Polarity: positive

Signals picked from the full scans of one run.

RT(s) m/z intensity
58 365.098 7.1e2
58 723.183 4.9e2
58 490.170 2.5e2
58 1065.290 1.8e2
58 503.199 1.6e2
58 476.158 1.3e2
58 738.141 1.3e2
58 739.155 9.4e1
58 1066.311 8.7e1
58 576.089 7.4e1
59 460.196 2.4e2
59 118.083 1.2e2
59 576.082 6.9e1
60 516.994 9.7e1
60 797.110 7.7e1
60 517.000 1.1e2
60 396.032 7.1e1
61 837.117 6.9e1
67 130.048 7.1e1
71 242.989 8.2e1
78 118.084 1.5e2
78 484.111 1.6e2
78 219.097 9.2e1
79 348.061 1.0e3
79 146.089 8.8e1
84 133.030 1.0e2
85 150.056 1.9e2
90 242.987 1.3e2
90 169.010 1.4e2
92 393.978 1.5e2
92 438.975 1.0e2
92 129.016 1.2e2
92 139.002 1.1e2
92 437.968 1.1e2
95 337.085 1.2e2
99 130.047 1.3e2
107 165.050 4.1e2
107 123.040 4.0e2
108 322.078 5.2e2
108 643.158 4.8e2
108 514.115 1.3e2
108 130.048 1.3e2
109 514.123 1.1e2
109 330.057 9.5e1
110 332.129 2.1e2
112 183.082 7.6e1
112 307.580 1.3e2
113 613.149 6.0e2
113 182.074 5.8e2
113 307.072 5.6e2
113 165.050 3.8e2
113 484.110 2.2e2
113 136.072 2.0e2
113 308.078 1.6e2
113 355.070 1.1e2
113 666.052 7.4e1
113 147.044 7.1e1
113 101.021 1.7e2
113 346.050 1.0e2
114 289.970 8.8e1
117 348.065 3.1e2
118 132.097 2.9e2
119 269.105 3.4e2
119 136.057 3.0e2
120 268.091 1.2e3
123 132.096 4.9e2
123 152.053 1.1e2
127 334.158 7.9e1
130 229.152 1.2e2
130 229.149 1.2e2
132 420.099 6.7e1
151 349.987 4.6e2
153 166.078 6.3e2
153 120.075 4.8e2
153 167.086 1.1e2
155 137.057 7.4e1
157 434.151 7.8e1
158 384.107 1.3e2
163 220.113 4.2e2
163 404.139 1.3e2
163 308.090 1.1e2
164 219.129 1.2e2
166 158.959 9.1e1
167 404.140 1.3e2
176 474.163 4.7e2
182 298.092 2.0e2
184 501.116 1.5e2
186 235.140 1.1e2
189 448.184 5.0e2
192 188.065 4.3e2
194 307.164 1.1e2
196 561.233 3.2e2
201 231.166 1.2e2
202 730.155 8.2e1
208 787.213 8.0e1
211 611.156 9.9e1
214 347.127 8.1e1
217 581.134 4.1e3
217 1161.280 1.4e2
217 563.129 9.3e1
217 580.131 7.9e1
219 438.186 1.0e2
220 467.109 6.8e1
226 408.175 1.8e2
227 595.155 2.0e2
229 584.149 1.1e2
229 580.136 9.3e1
229 406.160 9.9e1
231 408.173 1.9e2
231 580.126 8.9e1
232 581.133 4.6e3
232 1161.277 1.3e2
232 563.130 1.1e2
232 603.120 9.6e1
232 634.047 8.1e1
232 635.056 6.8e1
232 245.183 1.1e2
233 422.150 9.2e1
233 1145.272 8.1e1
233 565.139 4.0e3
234 547.141 1.1e2
234 723.075 8.2e1
236 612.155 4.4e3
236 449.099 3.4e2
236 1221.291 2.9e2
236 610.145 2.4e2
236 633.130 1.1e2
236 613.697 1.0e2
236 664.060 2.1e2
236 643.140 1.9e2
236 665.072 1.7e2
236 1274.206 1.3e2
236 609.130 1.2e2
237 610.137 2.2e2
237 515.126 7.4e1
238 757.201 1.1e2
239 422.152 9.9e1
240 595.153 2.7e2
241 337.050 9.3e1
244 565.139 3.5e3
244 547.138 7.9e1
245 730.036 2.3e2
245 727.192 9.8e1
246 340.065 7.9e2
246 437.982 1.4e2
246 434.008 9.5e1
246 787.214 8.8e1
246 1069.097 8.2e1
248 449.091 2.5e3
248 450.101 7.9e2
250 618.058 7.9e1
250 566.146 2.1e3
250 547.132 2.2e2
250 1129.289 9.3e1
251 587.125 1.3e2
251 303.137 7.6e1
255 158.959 9.8e1
255 610.251 7.4e1
256 236.174 4.5e2
257 433.105 5.5e2
257 594.709 8.3e1
258 1242.214 2.2e2
258 649.072 2.1e2
258 1211.281 1.0e2
258 1245.224 8.0e1
258 1189.293 7.3e1
258 596.159 4.5e3
258 648.068 2.6e2
258 617.140 1.6e2
261 480.214 5.8e2
263 179.067 1.2e2
264 757.187 3.9e3
264 565.146 2.7e2
264 757.183 2.6e3
265 626.169 4.7e3
265 787.195 4.6e3
265 463.114 2.4e2
266 482.228 2.9e2
266 678.079 1.9e2
266 647.149 1.6e2
266 1302.240 1.1e2
266 1411.339 8.9e1
266 679.080 1.5e2
268 480.214 4.9e2
272 683.134 6.6e2
272 653.125 1.1e2
272 579.155 6.7e1
273 433.103 8.1e2
275 757.184 9.1e1
275 787.205 7.5e1
278 347.161 1.8e2
279 339.066 3.1e2
280 503.181 5.5e2
280 311.123 1.4e2
280 323.127 1.2e2
280 538.219 1.1e2
280 593.136 8.5e1
280 757.186 2.8e2
281 787.195 1.4e2
282 147.041 2.2e2
283 463.114 6.5e2
284 449.098 2.3e2
285 339.071 1.6e2
291 147.042 1.0e2
291 802.213 2.8e3
291 744.207 9.1e1
291 855.127 8.5e1
291 854.124 6.9e1
292 741.190 3.4e3
292 177.052 8.2e1
293 772.203 4.1e3
293 493.125 6.5e2
293 331.075 6.0e2
293 793.180 1.6e2
293 825.121 1.3e2
293 824.111 1.2e2
293 774.581 1.2e2
295 655.174 3.6e2
295 347.073 9.7e1
296 301.067 7.5e1
297 515.144 1.1e2
298 567.158 7.6e1
300 671.185 1.2e2
302 639.181 1.1e3
304 589.192 6.8e1
305 347.074 7.0e1
306 577.146 4.2e2
307 625.166 2.5e2
307 317.026 8.1e1
308 741.193 4.8e2
309 801.208 1.5e2
310 771.200 4.5e2
314 353.079 3.8e2
316 859.174 2.2e2
318 353.084 2.1e2
318 493.113 3.9e3
318 985.244 8.6e2
318 495.134 4.6e2
318 1038.161 1.2e2
318 492.119 1.1e2
318 592.040 8.7e1
318 496.131 7.8e1
318 522.242 6.8e1
319 588.066 7.6e1
320 214.176 2.9e2
320 463.115 2.5e2
321 507.109 6.9e1
322 393.182 6.8e1
328 128.950 6.9e1
331 745.186 6.8e1
331 493.125 4.0e2
331 831.214 3.7e2
332 745.195 7.9e1
332 689.196 8.9e2
332 719.207 3.5e2
332 754.235 7.5e1
332 759.196 6.9e1
338 659.188 1.5e2
339 719.204 1.2e2
340 801.210 3.6e2
343 689.194 1.0e3
344 579.124 3.1e2
345 771.204 7.9e1
347 411.030 3.4e2
350 557.152 1.3e2
354 775.196 1.1e2
363 699.184 1.2e2
364 775.197 1.2e2
379 399.197 8.1e1
384 761.216 5.7e2
384 801.209 1.4e2
384 796.259 1.3e2
385 557.155 2.7e2
393 113.963 7.7e1
425 331.076 3.7e2
425 332.085 8.1e1
427 528.148 7.6e1
428 128.950 7.3e1
429 351.209 3.7e2
429 275.196 3.5e2
429 293.207 2.4e2
429 710.363 1.4e2
429 276.203 8.7e1
437 527.149 1.6e2
444 128.950 6.8e1
449 158.959 1.7e2
455 714.391 1.6e2
455 295.222 2.5e2
455 195.135 1.6e2
455 277.214 1.6e2
455 715.397 1.2e2
455 366.144 8.2e1
456 354.228 8.8e1
456 307.084 8.5e1
456 385.164 7.2e1
460 598.308 8.1e1
461 237.143 9.3e1
461 179.137 4.8e2
461 482.226 4.5e2
461 161.128 3.6e2
461 483.231 2.4e2
461 238.062 1.8e2
461 197.149 1.6e2
461 485.241 1.2e2
462 269.080 1.7e2
462 279.087 1.6e2
462 271.081 1.2e2
462 180.144 8.1e1
463 197.151 1.5e2
468 128.950 7.2e1
476 567.306 1.4e2
476 638.231 1.1e2
476 549.298 2.6e2
476 301.252 6.8e1
477 607.301 7.1e1
480 130.965 7.0e1
481 186.955 6.8e1
508 130.965 7.3e1
530 113.962 8.1e1
532 186.955 7.2e1
537 128.950 7.0e1
544 387.173 6.7e2
544 105.068 9.8e1
544 404.198 7.9e1
545 432.233 1.3e2
545 158.961 1.3e2
546 409.156 2.5e2
546 388.178 2.2e2
546 466.214 7.6e1
546 418.217 2.1e2
558 158.959 1.5e2
563 128.950 6.9e1
567 113.962 7.2e1
576 186.955 7.6e1
590 141.957 7.2e1
629 518.315 1.4e2
632 699.345 1.5e2
636 694.385 9.5e1
641 730.273 1.1e2
641 699.344 2.4e2
642 353.263 2.1e2
642 694.392 1.3e2
647 476.268 2.1e2
649 518.314 6.7e2
663 277.212 2.1e2
677 521.336 9.6e1
679 521.329 1.2e2
689 158.961 8.3e1
690 335.253 8.3e1
692 333.241 1.5e2
693 478.282 6.4e2
693 487.236 2.8e2
693 469.226 1.7e2
693 527.228 1.2e2
696 520.326 1.8e3
696 542.310 9.3e1
698 579.272 1.0e2
698 538.293 7.3e1
700 537.293 2.4e2
700 353.263 2.9e2
707 158.959 7.7e1
710 522.272 1.2e2
713 496.333 7.0e1
718 335.258 9.8e1
724 313.231 1.4e2
724 489.337 7.9e1
725 484.375 7.6e1
725 489.328 7.6e1
725 440.350 1.0e2
726 401.281 3.1e2
726 357.255 2.9e2
726 445.307 1.6e2
727 335.273 1.5e2
727 379.298 8.8e1
729 454.284 1.4e2
730 454.291 1.2e2
734 496.331 5.3e2
754 522.345 2.9e2
791 143.959 6.8e1
805 184.982 7.4e1
807 139.986 9.1e1
812 311.251 1.4e2
815 505.244 9.5e1
816 311.254 1.6e2
836 184.983 7.7e1
837 143.958 7.5e1
842 139.986 9.5e1
853 184.979 7.0e1
855 733.441 1.2e2
855 531.392 9.0e1
869 506.246 9.7e1
871 447.243 4.4e2
871 541.173 7.2e1
871 465.253 4.4e2
871 311.253 1.4e2
872 505.245 3.8e2
874 539.181 1.4e2
874 270.093 9.4e1
876 541.184 7.7e1
882 182.961 7.1e1
